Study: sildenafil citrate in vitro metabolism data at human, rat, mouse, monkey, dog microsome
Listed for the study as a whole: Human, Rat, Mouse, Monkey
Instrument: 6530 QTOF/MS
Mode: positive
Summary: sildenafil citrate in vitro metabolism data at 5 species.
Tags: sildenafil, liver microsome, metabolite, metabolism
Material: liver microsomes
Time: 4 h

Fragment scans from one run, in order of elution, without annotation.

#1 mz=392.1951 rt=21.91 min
- Medium: 205.0199; 233.1019; 154.9341; 148.0846; 135.0811; 215.9545; 258.8958; 242.8946
- Strong: 217.0477; 100.0441; 109.0997; 136.0635; 165.0852; 249.8610

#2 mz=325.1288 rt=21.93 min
- Weak: 185.1380; 149.9324
- Medium: 244.8718; 123.0533; 143.9254; 145.0511; 140.9103; 230.9016; 133.0673; 219.8938; 176.8879
- Strong: 202.9056; 220.9118; 178.9481

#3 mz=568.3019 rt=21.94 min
- Weak: 100.9278; 219.0626
- Medium: 346.7584; 312.1577; 260.7247; 449.2147; 365.1994; 355.0537; 136.0613; 429.7928; 117.0538
- Strong: 100.0484; 286.9178; 281.8174

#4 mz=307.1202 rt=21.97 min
- Weak: 145.0695; 159.9299; 147.0477; 131.0513; 121.0283
- Medium: 161.0592; 146.0359; 218.0492; 174.0335; 189.0565; 197.0927
- Strong: 217.0500; 202.0270; 133.0655

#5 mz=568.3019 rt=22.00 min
- Medium: 217.0537; 215.0869; 171.0606; 407.1042; 120.0755; 216.0824; 160.0016; 309.1339; 426.2313
- Strong: 100.0480; 407.1860; 128.1027; 111.0453; 101.0532

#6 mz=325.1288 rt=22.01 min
- Medium: 163.9547; 128.9387; 108.9634; 230.8883; 113.9668; 238.1093; 155.8611; 184.8958; 135.0842; 178.9167
- Strong: 202.9136; 171.8676; 145.0948; 220.9177

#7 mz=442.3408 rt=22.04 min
- Medium: 180.9168; 142.0688; 317.0438; 250.8146; 234.9188; 146.9363; 283.0796; 266.9231; 207.0354; 115.0059; 229.0212; 182.1143
- Strong: 221.8904; 306.8655

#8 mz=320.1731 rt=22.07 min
- Medium: 220.9218; 101.0415; 122.9382; 119.0474; 110.9794; 146.0778; 208.1104; 201.1087; 141.9620; 183.0157; 202.0731
- Strong: 202.9022; 100.0488; 184.9103

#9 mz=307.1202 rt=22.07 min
- Weak: 146.0361; 175.0324; 162.0644; 103.0509; 134.0002; 158.9715
- Medium: 161.0596; 202.0255; 189.0546; 133.0634; 118.0425; 202.9092; 174.0284
- Strong: 217.0513

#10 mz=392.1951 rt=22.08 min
- Medium: 378.7791; 163.0944; 282.1309; 127.0345; 316.9161; 214.8509; 240.8554; 231.9532; 158.9899; 147.0155; 132.0219
- Strong: 100.0502; 226.9327; 136.0630

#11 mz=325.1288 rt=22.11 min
- Medium: 150.9071; 170.8696; 232.8652; 134.0733; 176.8919
- Strong: 194.0000; 220.9222; 171.8644; 202.9049; 132.9654; 164.9785; 194.9482; 178.9480; 123.0727

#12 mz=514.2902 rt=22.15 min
- Medium: 196.9782; 199.1314; 283.1985; 136.0458; 280.8172; 117.0508; 279.8072; 372.1464; 478.3209; 315.9608
- Strong: 100.0455; 321.1528; 451.9202; 266.0747

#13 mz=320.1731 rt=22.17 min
- Medium: 120.9553; 161.9078; 108.9702; 195.0869; 166.9625; 131.8804; 123.0728
- Strong: 156.9596; 140.9541; 202.9063; 115.0501; 100.0483; 161.0681; 112.9778

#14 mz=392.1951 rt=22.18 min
- Medium: 297.1642; 335.2162; 182.9599; 198.9545; 231.8576; 252.1011; 143.0212; 165.0401; 208.0887; 149.0831
- Strong: 136.0631; 214.8630; 240.8576; 200.9343

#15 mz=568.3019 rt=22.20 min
- Weak: 550.7112; 403.1955; 165.8775
- Medium: 475.7455; 238.1478; 101.0721; 302.9330; 181.0781; 243.0208; 331.8034; 101.0430
- Strong: 100.0503; 182.0900; 138.0885

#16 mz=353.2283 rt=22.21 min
- Medium: 149.0058; 245.1066; 229.1167; 220.9186; 167.0645; 125.0175; 177.0250; 212.9171
- Strong: 164.8782; 107.0875; 202.9072; 182.0120; 188.9307; 165.0725

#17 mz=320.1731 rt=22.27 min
- Weak: 104.9375; 184.9068; 119.9948; 268.8430; 156.9650
- Medium: 119.0344; 112.9661; 178.9587; 200.9311; 204.9218; 120.9507; 224.0826
- Strong: 100.0498; 202.9098

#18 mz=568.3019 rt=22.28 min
- Weak: 387.7996; 280.9309
- Medium: 314.8562; 349.9401; 434.1305; 117.0505; 227.1316; 143.0653; 265.1007; 373.7744; 425.0064; 267.0695
- Strong: 100.0483; 141.0526

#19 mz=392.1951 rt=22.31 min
- Medium: 139.1194; 109.0977; 180.1338; 140.9847; 189.0396; 239.0902; 162.9659; 210.9417; 108.9661; 163.1045; 260.8758
- Strong: 100.0486; 111.9778; 108.0424

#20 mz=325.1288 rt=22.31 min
- Medium: 180.0768; 170.8627; 123.0789; 203.1115; 176.8845; 212.8945; 156.8611
- Strong: 184.8964; 220.9176; 202.9086; 137.0424; 129.0156; 180.8970; 128.9642

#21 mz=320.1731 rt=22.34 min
- Medium: 107.0842; 100.9685; 161.0708; 242.9889; 132.9601; 220.9177; 126.0560; 259.1302; 101.0240; 160.9187; 171.0652; 130.9599
- Strong: 100.0495; 161.9910

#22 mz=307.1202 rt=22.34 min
- Weak: 146.0327; 218.0471; 103.0537; 174.0381; 143.0523; 186.9106; 157.0282; 180.9150
- Medium: 118.0411; 161.0590; 189.0550; 133.0643
- Strong: 217.0516; 202.0244

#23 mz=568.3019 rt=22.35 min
- Weak: 342.8643; 237.1196; 242.8463; 101.0521; 328.9397; 346.8444; 172.8938
- Medium: 481.1895; 358.8694; 129.0696; 295.1578; 169.1360; 279.1501
- Strong: 100.0471

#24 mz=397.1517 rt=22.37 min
- Medium: 232.8748; 210.9063; 258.9049; 186.9489; 246.9294; 325.1320; 392.8098; 288.9814
- Strong: 207.9380; 247.0075; 221.1405; 310.1263; 219.8178; 220.9155

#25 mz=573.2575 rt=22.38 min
- Weak: 485.1837; 203.8938; 374.8421; 398.8625
- Medium: 497.2063; 343.1346; 501.2322; 137.0981; 557.2579; 156.0766; 136.0652; 411.9692; 294.9213
- Strong: 573.2578

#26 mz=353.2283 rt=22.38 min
- Medium: 158.9017; 133.0639; 124.0499; 235.9565; 107.0396; 220.9594; 279.8613; 301.1860; 280.8975
- Strong: 184.8929; 202.9106; 165.8699; 106.0745; 318.1957

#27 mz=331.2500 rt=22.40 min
- Medium: 158.9558; 184.9010; 152.9066; 194.9317; 114.8968; 131.0894
- Strong: 105.0679; 151.9023; 151.1115; 214.1579; 112.8931; 180.9214; 140.9177; 286.1255

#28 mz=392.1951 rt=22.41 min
- Medium: 217.0567; 227.8935; 130.0096; 354.8183; 198.0281; 217.8662; 243.8331; 139.1195; 194.9214; 145.0963; 262.8848; 133.0577
- Strong: 100.0454; 220.8565

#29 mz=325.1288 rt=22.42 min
- Medium: 106.9471; 226.8868; 237.0222; 295.8153; 172.0860; 207.0363; 134.1067; 184.9050; 123.0771
- Strong: 171.8645; 202.9078; 144.9382; 162.9649; 113.9983

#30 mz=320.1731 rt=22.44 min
- Weak: 124.0311; 118.0398; 116.9284; 162.8987
- Medium: 184.8942; 137.9657; 224.8735; 145.0180; 122.9533; 134.8879; 103.0335; 180.9159; 125.0588
- Strong: 100.0471

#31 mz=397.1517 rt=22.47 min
- Medium: 304.8592; 108.9937; 159.1093; 280.8980; 139.0681; 124.9893; 179.8994
- Strong: 160.1092; 251.1716; 218.9352; 262.8573; 188.9070; 159.0843; 255.1085

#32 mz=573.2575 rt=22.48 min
- Weak: 325.0482; 153.0632; 249.0983; 120.0850; 388.1858; 238.1634; 231.1069; 337.0474; 272.9062
- Medium: 344.1512; 255.0766; 501.2380
- Strong: 573.2566; 343.1333

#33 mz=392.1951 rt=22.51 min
- Weak: 279.1261; 242.8867
- Medium: 101.0456; 131.0659; 218.9347; 233.0215; 207.9459; 202.9154; 176.0691; 150.0553; 100.1316; 123.0460; 258.8633
- Strong: 100.0478

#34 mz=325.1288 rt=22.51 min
- Medium: 208.9241; 214.8255; 108.9574; 119.0876; 171.8642; 151.0666; 107.9972; 237.9876; 154.0782; 108.9119
- Strong: 202.9043; 184.9015; 109.9526; 131.0151

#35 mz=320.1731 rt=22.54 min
- Weak: 173.9936
- Medium: 202.9103; 177.0551; 172.8650; 224.8905; 156.9677; 213.0924; 140.9670; 121.9538; 101.0584; 114.9143; 184.8907; 242.8800
- Strong: 100.0449

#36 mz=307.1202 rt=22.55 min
- Weak: 202.9057; 128.9437; 160.9608; 219.0535; 116.0681
- Medium: 174.0349; 161.0616; 146.0401; 218.0507; 189.0572; 118.0388; 133.0659
- Strong: 217.0504; 202.0264

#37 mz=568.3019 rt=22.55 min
- Weak: 425.8925; 270.9618; 212.2570; 478.0508
- Medium: 123.0519; 276.8936; 395.7527; 495.2589; 360.1989; 351.9277; 209.0540
- Strong: 100.0486; 138.0564; 203.0815

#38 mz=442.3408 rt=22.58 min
- Medium: 254.8424; 244.8821; 133.0795; 220.9214; 253.1407; 322.9045; 294.9007; 174.0716; 123.0628
- Strong: 301.0672; 147.0635; 137.0665; 237.1028; 270.8922

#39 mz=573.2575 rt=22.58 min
- Weak: 149.0196; 271.1223; 314.8669; 472.2269; 327.1796; 329.1152; 290.8743; 352.9307; 202.2457; 376.8483; 344.1537; 202.0802; 366.4101
- Strong: 573.2587

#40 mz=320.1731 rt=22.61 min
- Medium: 160.9619; 171.0101; 140.9076; 132.9163; 244.8894; 129.0199; 111.9697; 184.9060; 113.9521; 180.1084
- Strong: 100.0477; 131.0803; 157.9610; 202.9047

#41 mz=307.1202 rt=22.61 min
- Weak: 187.0662; 201.0444; 174.0346; 119.0495
- Medium: 189.0555; 118.0387; 133.0666; 218.0552; 146.0380; 190.0592; 202.9049
- Strong: 217.0500; 161.0580; 202.0283

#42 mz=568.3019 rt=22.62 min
- Weak: 197.0848; 360.8683; 172.0938; 250.9675; 312.9450; 117.0570; 352.2032; 341.0923; 491.3035; 431.1906; 203.1055; 282.9675
- Medium: 342.1490
- Strong: 100.0467

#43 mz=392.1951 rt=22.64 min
- Medium: 141.9677; 100.0482; 162.8811
- Strong: 223.0880; 101.9501; 150.0491; 155.9754; 165.0911; 200.9314; 160.9663; 214.9057; 155.0675; 163.0967; 109.1025

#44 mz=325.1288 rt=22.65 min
- Medium: 184.8986; 100.9710; 171.8603; 192.8815; 202.9082; 220.9211; 112.1109; 123.0797
- Strong: 105.0759; 182.9055; 187.0982; 244.8809; 170.9377; 169.8693

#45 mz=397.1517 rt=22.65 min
- Medium: 244.0825; 140.9355; 156.9484; 262.9115; 108.9595; 101.0593; 212.9893; 200.9403; 224.9286; 274.8460; 179.0198
- Strong: 176.8784; 220.9181; 336.7825

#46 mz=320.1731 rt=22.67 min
- Medium: 184.9029; 111.8921; 202.9099; 218.8987; 102.9963; 125.0141; 114.9455; 143.0397; 196.9637; 198.9389; 168.9565; 155.8885
- Strong: 100.0479; 189.0515

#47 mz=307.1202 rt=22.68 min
- Weak: 128.9436; 146.0342; 120.0203; 218.0608; 120.0442; 145.9244; 202.9200; 162.0598
- Medium: 133.0629; 189.0552; 174.0312
- Strong: 217.0510; 202.0283; 161.0587

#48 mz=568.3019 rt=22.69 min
- Weak: 340.7910; 532.2361; 100.1208; 137.1000
- Medium: 425.2368; 225.0729; 100.0441; 504.9021; 536.4645; 259.1017; 251.1233; 171.0769; 141.0530
- Strong: 536.1879

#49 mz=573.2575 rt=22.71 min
- Weak: 386.7816; 286.7880
- Medium: 343.1536; 392.1306; 129.0418; 419.1760; 407.8064; 317.0347; 502.2372; 446.0512; 303.0538; 361.9981; 485.2003
- Strong: 573.2555

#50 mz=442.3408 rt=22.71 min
- Medium: 123.0573; 293.0965; 244.9841; 369.8006; 136.0341; 199.1430; 253.1468
- Strong: 336.8378; 211.9619; 260.9974; 243.9855; 139.0708; 184.9923; 290.8797

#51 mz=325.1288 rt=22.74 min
- Medium: 186.9116; 118.0892; 189.9222; 138.9630; 220.9230; 208.9353; 283.8338
- Strong: 202.9097; 184.8942; 127.8763; 152.9918; 160.8922; 148.0914; 128.8706

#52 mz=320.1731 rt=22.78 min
- Medium: 172.8570; 184.8996; 174.9590; 280.0004; 187.8816; 131.8747; 120.9518; 160.9508; 123.0762; 217.0401; 197.1006; 188.9177; 240.9309
- Strong: 100.0439

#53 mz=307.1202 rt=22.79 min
- Weak: 162.0640; 174.0295; 190.9727; 145.0675; 151.0331; 118.9248
- Medium: 118.0428; 146.0372; 189.0566; 218.0511; 121.0306
- Strong: 217.0490; 161.0593; 202.0283

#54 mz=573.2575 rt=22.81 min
- Weak: 485.1944; 501.2379; 451.8246; 213.1078; 127.0929; 408.8582; 420.7567; 123.0360; 324.0382; 253.0396; 420.7975
- Medium: 343.1369; 271.1099
- Strong: 573.2574

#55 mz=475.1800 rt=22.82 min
- Weak: 269.1166; 198.0835; 252.0771; 285.1605; 267.1317; 341.1014; 282.1122; 284.1268; 278.1208
- Medium: 312.1629; 311.1531; 214.0822; 313.1554
- Strong: 283.1248

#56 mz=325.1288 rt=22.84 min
- Weak: 228.8775; 160.9578
- Medium: 160.8891; 123.0804; 122.9595; 144.0919; 175.8811; 101.0036; 190.9202; 203.0839; 180.9072; 127.8765; 158.9849
- Strong: 202.9089

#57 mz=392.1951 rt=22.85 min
- Weak: 107.0441; 160.9332; 256.9124; 242.8654; 140.9061; 218.8846; 255.0457
- Medium: 204.1035; 292.8504; 258.8905; 214.8592; 153.0887; 188.9342
- Strong: 100.0466

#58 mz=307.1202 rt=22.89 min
- Weak: 203.0312; 162.0585; 103.0524; 146.0400; 187.9099
- Medium: 202.0279; 133.0659; 115.0534; 202.9110; 118.0383; 218.0557; 189.0557
- Strong: 217.0471; 161.0586

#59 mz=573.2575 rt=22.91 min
- Weak: 138.0679; 150.0497; 455.7253; 364.7666; 280.1371; 163.0841; 249.0818; 344.0813; 253.9032; 215.0909; 226.9473
- Medium: 343.1386; 501.2313
- Strong: 573.2540

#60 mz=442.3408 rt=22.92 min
- Medium: 278.8926; 317.0527; 123.0649; 358.9583; 103.9995; 310.9591; 217.0455; 270.9127; 243.9942; 301.1446; 180.0232; 179.0669
- Strong: 103.0432; 121.1012

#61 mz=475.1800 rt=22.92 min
- Weak: 257.9961
- Medium: 307.8763; 231.0446; 166.0935; 265.1118; 284.1242; 303.7945; 170.0462; 288.9037; 256.0884
- Strong: 312.1645; 283.1233; 311.1511; 228.0171

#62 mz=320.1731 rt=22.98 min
- Medium: 203.8182; 140.9595; 105.0720; 112.9860; 203.1423; 169.0707
- Strong: 100.0486; 202.9119; 154.9108; 220.9152; 177.0604; 237.9873; 142.9342; 198.9270

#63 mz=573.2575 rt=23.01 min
- Weak: 501.2501; 110.0304; 109.0612; 413.0925; 502.2294; 344.1415; 453.3925; 147.0753; 360.8730; 413.1929; 259.1408
- Medium: 343.1410; 271.1137
- Strong: 573.2561

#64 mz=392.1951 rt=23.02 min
- Medium: 181.9482; 169.0540; 214.9241; 258.9030; 210.9090; 253.1552; 209.0374
- Strong: 331.7900; 100.0466; 111.9778; 204.0560; 188.0625; 137.0582; 228.8916

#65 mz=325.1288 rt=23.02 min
- Medium: 107.0807; 194.9457; 168.8992; 171.8685; 136.9969; 194.8863; 180.8755; 215.8586; 107.0382; 237.1404; 184.8943
- Strong: 220.9182; 202.9095; 122.9392

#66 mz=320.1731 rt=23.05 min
- Medium: 186.9078; 132.9143; 154.9610; 188.9518; 202.8969; 134.9601; 185.0332; 145.9249; 196.9612; 126.9009; 142.9379
- Strong: 100.0445; 146.9193; 153.9214

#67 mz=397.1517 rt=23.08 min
- Medium: 279.8582; 193.0921; 240.9008; 160.9169; 207.1044
- Strong: 202.8944; 280.8825; 157.1058; 262.8732; 176.9052; 277.0158; 216.9702; 278.9004; 137.0974

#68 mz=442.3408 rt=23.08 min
- Medium: 125.0965; 223.1259; 243.1450; 183.0002; 122.1007; 150.0587; 140.0728; 246.9548
- Strong: 120.0545; 240.9111; 225.0733; 208.8863; 351.7908; 292.8821

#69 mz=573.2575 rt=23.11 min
- Weak: 344.1406; 502.2495; 271.1123; 155.0700; 289.1263; 321.0729; 103.0375; 430.2184; 404.9907; 185.0457; 220.0122
- Medium: 343.1420; 501.2411
- Strong: 573.2585

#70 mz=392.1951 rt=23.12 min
- Medium: 231.8883; 102.9442; 198.9381; 218.0076; 272.8609; 159.0525; 162.9397; 190.9179
- Strong: 100.0469; 172.9274; 101.0632; 100.0742; 233.0900; 243.9186

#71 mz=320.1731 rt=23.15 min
- Weak: 143.0002; 280.7510
- Medium: 122.9494; 142.9173; 202.9071; 188.9038; 143.0827; 140.9596; 307.9728; 120.9486; 113.9825; 249.7855; 146.0974
- Strong: 100.0467

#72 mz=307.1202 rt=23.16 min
- Weak: 134.0705; 147.0386; 190.0581
- Medium: 161.0597; 133.0637; 146.0344; 189.0541; 203.0294; 175.0352; 162.0668
- Strong: 217.0517; 202.0268; 118.0406; 218.0542

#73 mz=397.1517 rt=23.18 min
- Medium: 112.0811; 147.1196; 199.0762; 220.9676; 267.9000; 231.9205; 111.0806; 147.9810
- Strong: 124.0270; 248.9373; 138.0634; 260.8932; 274.8758; 273.1173

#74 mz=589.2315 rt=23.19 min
- Weak: 484.7638; 227.0801; 561.2421; 251.7405; 123.0382; 425.1525; 341.0971; 483.1362; 481.7665
- Medium: 285.0382; 373.8962; 275.1614; 399.1238
- Strong: 268.0911

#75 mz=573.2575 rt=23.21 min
- Weak: 501.2355; 344.1371; 271.1163; 289.1340; 345.1512; 502.2335; 181.0460; 326.1322; 199.0198; 325.1347; 182.9548; 502.5722
- Medium: 343.1388
- Strong: 573.2573

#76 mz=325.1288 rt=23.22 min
- Weak: 172.8674; 204.9066; 138.9534; 190.9296; 149.0428
- Medium: 120.0547; 225.0470; 133.1013; 170.8657; 102.9948; 129.0710; 193.9482
- Strong: 202.9083; 220.9138

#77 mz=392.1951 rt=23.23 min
- Medium: 220.0598; 145.9164; 256.9128; 127.9744; 172.9314; 166.9435; 236.9321; 127.0742; 194.9475; 318.3420; 136.0581; 198.9492
- Strong: 100.0490; 161.0972

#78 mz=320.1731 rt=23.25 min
- Medium: 164.0129; 172.9279; 140.9547; 177.0646; 306.8531; 165.0314; 143.0842; 216.9139; 200.1461
- Strong: 100.0465; 202.9083; 101.0549; 138.9670; 144.9081

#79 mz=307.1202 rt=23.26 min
- Weak: 151.9483; 174.0310; 113.0664; 162.0611; 190.0620
- Medium: 202.0265; 133.0657; 146.0361; 218.0499; 118.0412; 189.0567; 202.9118
- Strong: 217.0506; 161.0600

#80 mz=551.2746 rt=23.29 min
- Medium: 136.0616; 243.0377; 346.8278; 326.8324; 101.0549; 390.7751; 234.0779; 341.2241; 370.8109; 400.8082
- Strong: 100.0453; 123.0794; 181.0957; 113.0564

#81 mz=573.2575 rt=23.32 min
- Weak: 501.2395; 271.1212; 502.2343; 344.1434; 413.1891; 479.0499; 325.1274; 503.2415; 345.1404; 274.9243; 289.1172; 253.1179
- Medium: 343.1385
- Strong: 573.2553

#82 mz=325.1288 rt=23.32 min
- Medium: 204.9212; 176.8893; 112.9742; 109.0653; 154.9776; 132.9736; 193.8797; 116.9704; 222.8916; 119.0879; 186.9180
- Strong: 220.9151; 196.9683; 202.9131

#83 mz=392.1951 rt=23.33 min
- Medium: 212.9300; 131.0287; 254.8415; 157.9176; 176.9582; 282.8726; 194.8816; 150.9809; 318.8392; 226.8480; 154.9442; 202.8296
- Strong: 100.0500; 110.0547

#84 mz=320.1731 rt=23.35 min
- Medium: 153.9641; 145.0267; 188.9109; 189.9804; 188.0745; 198.9348; 174.1214; 150.0880; 174.9537; 146.0428; 145.9207
- Strong: 202.9124; 100.0490; 128.8714

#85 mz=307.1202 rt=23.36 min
- Weak: 203.0302; 118.0446; 105.0635; 121.0241; 130.0435; 181.1031
- Medium: 146.0375; 133.0634; 189.0558; 202.0252; 174.0262; 218.0564
- Strong: 217.0489; 161.0598

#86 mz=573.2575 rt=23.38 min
- Weak: 501.2319; 271.1133; 344.1417; 502.2409; 253.1103
- Medium: 343.1389
- Strong: 573.2569

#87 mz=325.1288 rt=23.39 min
- Medium: 175.8895; 160.9753; 147.0855; 202.9079; 171.8587; 119.0885; 225.0534; 108.9568; 157.9558
- Strong: 196.9690; 220.9203; 140.9169; 190.9554; 131.0827

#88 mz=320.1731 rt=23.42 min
- Medium: 202.9085; 104.0016; 217.0369; 126.0551; 184.9002; 211.0096; 210.9580; 133.0968; 161.0555; 136.9235; 127.9544
- Strong: 100.0457; 198.9325; 102.0897

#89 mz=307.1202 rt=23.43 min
- Weak: 134.0000; 173.0610; 150.9502; 103.0500
- Medium: 161.0627; 133.0672; 118.0402; 146.0361; 202.0254; 189.0559; 144.9194; 174.0318; 162.0626
- Strong: 217.0520

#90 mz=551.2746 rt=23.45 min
- Weak: 351.1694; 113.0584; 332.9115; 402.2264; 317.7858; 430.9437; 365.7652; 309.0765; 325.0625; 318.8441; 449.7405
- Medium: 346.8214; 411.1402
- Strong: 100.0480

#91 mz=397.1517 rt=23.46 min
- Medium: 291.8432; 220.9221; 192.8617; 190.8877; 140.9054; 302.8556; 155.0472; 175.0437
- Strong: 234.9734; 102.9966; 263.1172; 233.0311; 146.0656; 123.0282
